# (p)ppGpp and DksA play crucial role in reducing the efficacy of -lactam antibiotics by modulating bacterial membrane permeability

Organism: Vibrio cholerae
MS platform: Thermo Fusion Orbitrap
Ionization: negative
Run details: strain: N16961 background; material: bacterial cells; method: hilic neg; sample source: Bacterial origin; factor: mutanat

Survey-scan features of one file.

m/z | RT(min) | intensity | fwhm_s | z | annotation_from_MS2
431.0362 | 6.23 | 1.3e5 | 11 | 1 |
308.9784 | 6.23 | 9.6e4 | 9 | - |
74.0246 | 6.23 | 8.3e4 | 14 | - |
368.9995 | 6.23 | 7.3e4 | 9 | - |
489.0417 | 6.26 | 2.1e5 | 11 | 1 |
138.9800 | 6.26 | 1.5e5 | 14 | - | C2H4O5P-
199.0013 | 6.26 | 1.1e5 | 14 | - |
557.0083 | 6.26 | 8.4e4 | 9 | 1 |
227.1038 | 6.26 | 7.8e4 | 12 | - |
259.0226 | 6.29 | 6.8e6 | 16 | 1 |
145.0617 | 6.29 | 6.3e5 | 9 | - | Glutamine, C5H10N2O3 [M-H]-
519.0522 | 6.29 | 4.7e5 | 14 | 1 |
415.0050 | 6.29 | 1.6e5 | 12 | 1 |
322.0447 | 6.29 | 1.6e5 | 18 | 1 |
187.1088 | 6.31 | 4.0e5 | 9 | 1 |
289.0332 | 6.31 | 3.8e5 | 16 | 1 | C7H14O10P-
401.1302 | 6.31 | 2.5e5 | 11 | 1 |
131.0461 | 6.31 | 1.8e5 | 11 | - |
104.0351 | 6.31 | 1.6e5 | 11 | - |
377.0858 | 6.31 | 1.5e5 | 12 | 1 |
601.1390 | 6.31 | 1.5e5 | 11 | 1 |
362.0509 | 6.31 | 9.3e4 | 18 | 1 |
356.9995 | 6.34 | 1.2e6 | 11 | 1 | C6H15O13P2-
341.1090 | 6.34 | 6.2e5 | 9 | 1 |
439.0859 | 6.34 | 3.3e5 | 7 | 1 | C12H24O15P-
161.0454 | 6.34 | 3.2e5 | 12 | 1 | C6H9O5-
394.9553 | 6.34 | 1.2e5 | 16 | 1 |
305.0689 | 6.34 | 1.2e5 | 9 | 2 |
611.1449 | 6.34 | 9.2e4 | 11 | 1 |
537.0629 | 6.34 | 8.8e4 | 7 | - |
179.0560 | 6.34 | 8.7e4 | 9 | - |
387.1146 | 6.34 | 6.8e4 | 9 | 1 |
214.0486 | 6.37 | 2.9e6 | 9 | 1 | C5H13NO6P-
96.9694 | 6.37 | 2.7e6 | 18 | - | H2O4P-
194.9465 | 6.37 | 5.3e5 | 12 | - |
78.9589 | 6.37 | 4.9e5 | 25 | - |
176.9359 | 6.37 | 3.0e5 | 11 | - |
312.0257 | 6.37 | 2.6e5 | 9 | 1 |
474.0785 | 6.37 | 1.7e5 | 9 | 1 |
292.9236 | 6.37 | 9.9e4 | 11 | - |
454.9765 | 6.37 | 8.5e4 | 11 | 1 |
460.2051 | 6.40 | 2.5e5 | 11 | 1 | C18H30N5O9-
492.9323 | 6.40 | 8.0e4 | 14 | - |
349.9815 | 6.40 | 6.1e4 | 9 | - |
289.1155 | 6.43 | 9.5e4 | 12 | 1 |
389.1680 | 6.46 | 1.3e5 | 11 | 1 | C15H25N4O8-
232.9025 | 6.46 | 1.1e5 | 20 | - |
330.8796 | 6.46 | 9.5e4 | 21 | - |
425.0809 | 6.46 | 7.4e4 | 11 | 1 |
154.0621 | 6.55 | 2.4e5 | 28 | 1 | histidine, C6H9N3O2 [M-H]-
170.9021 | 6.55 | 7.4e4 | 28 | - |
563.1831 | 6.70 | 6.8e5 | 9 | 1 |
503.1621 | 6.70 | 5.5e5 | 9 | 1 |
539.1388 | 6.70 | 2.7e5 | 9 | 1 |
601.1391 | 6.70 | 1.1e5 | 9 | 1 |
341.1091 | 6.70 | 9.4e4 | 9 | 1 |
549.1676 | 6.70 | 8.2e4 | 9 | 1 |
161.0454 | 6.70 | 7.2e4 | 11 | - |
661.1605 | 6.70 | 6.7e4 | 9 | 1 |
116.9723 | 6.85 | 6.1e4 | 12 | - |
98.9667 | 6.85 | 6.0e4 | 48 | - |
665.2150 | 6.91 | 4.8e5 | 9 | 1 |
189.0880 | 6.91 | 1.9e5 | 9 | 1 | C7H13N2O4-
725.2363 | 6.91 | 1.2e5 | 9 | 1 | C26H45O23-
701.1917 | 6.91 | 6.3e4 | 9 | - |
121.0293 | 6.94 | 7.1e4 | 117 | - |
155.0016 | 6.99 | 7.6e4 | 41 | - |
827.2682 | 7.05 | 6.6e4 | 7 | 1 |
194.9466 | 7.08 | 7.1e4 | 23 | - |
156.9906 | 7.14 | 3.5e7 | 9 | 1 |
352.9448 | 7.14 | 3.9e6 | 7 | 1 |
142.9750 | 7.14 | 3.5e6 | 9 | 1 |
254.9679 | 7.14 | 2.4e6 | 9 | 1 |
408.9113 | 7.14 | 9.1e5 | 7 | - |
338.9293 | 7.14 | 6.7e5 | 7 | - |
548.8987 | 7.14 | 6.1e5 | 7 | - |
506.8881 | 7.14 | 5.4e5 | 9 | - |
240.9522 | 7.14 | 3.1e5 | 9 | - |
294.9033 | 7.14 | 3.0e5 | 12 | - |
392.8800 | 7.14 | 3.0e5 | 9 | - |
588.8342 | 7.14 | 3.0e5 | 7 | - |
410.9093 | 7.14 | 2.4e5 | 7 | - |
132.9462 | 7.14 | 2.2e5 | 16 | - |
550.8971 | 7.14 | 1.9e5 | 7 | - |
394.8960 | 7.14 | 1.9e5 | 9 | - |
508.8862 | 7.14 | 1.7e5 | 7 | - |
296.9189 | 7.14 | 1.6e5 | 11 | - |
340.9277 | 7.14 | 1.6e5 | 7 | - |
128.9594 | 7.14 | 1.4e5 | 11 | - |
492.8726 | 7.14 | 1.3e5 | 7 | - |
672.7955 | 7.14 | 8.6e4 | 7 | - |
492.8552 | 7.14 | 7.5e4 | 9 | - |
394.8784 | 7.14 | 7.3e4 | 11 | - |
296.9013 | 7.14 | 6.9e4 | 12 | - |
744.8536 | 7.14 | 6.9e4 | 7 | - |
328.9007 | 7.14 | 6.6e4 | 11 | - |
450.9217 | 7.17 | 1.7e6 | 9 | 1 |
310.9343 | 7.17 | 1.0e6 | 9 | 1 |
436.9065 | 7.17 | 3.8e5 | 9 | - |
686.8120 | 7.17 | 2.9e5 | 7 | - |
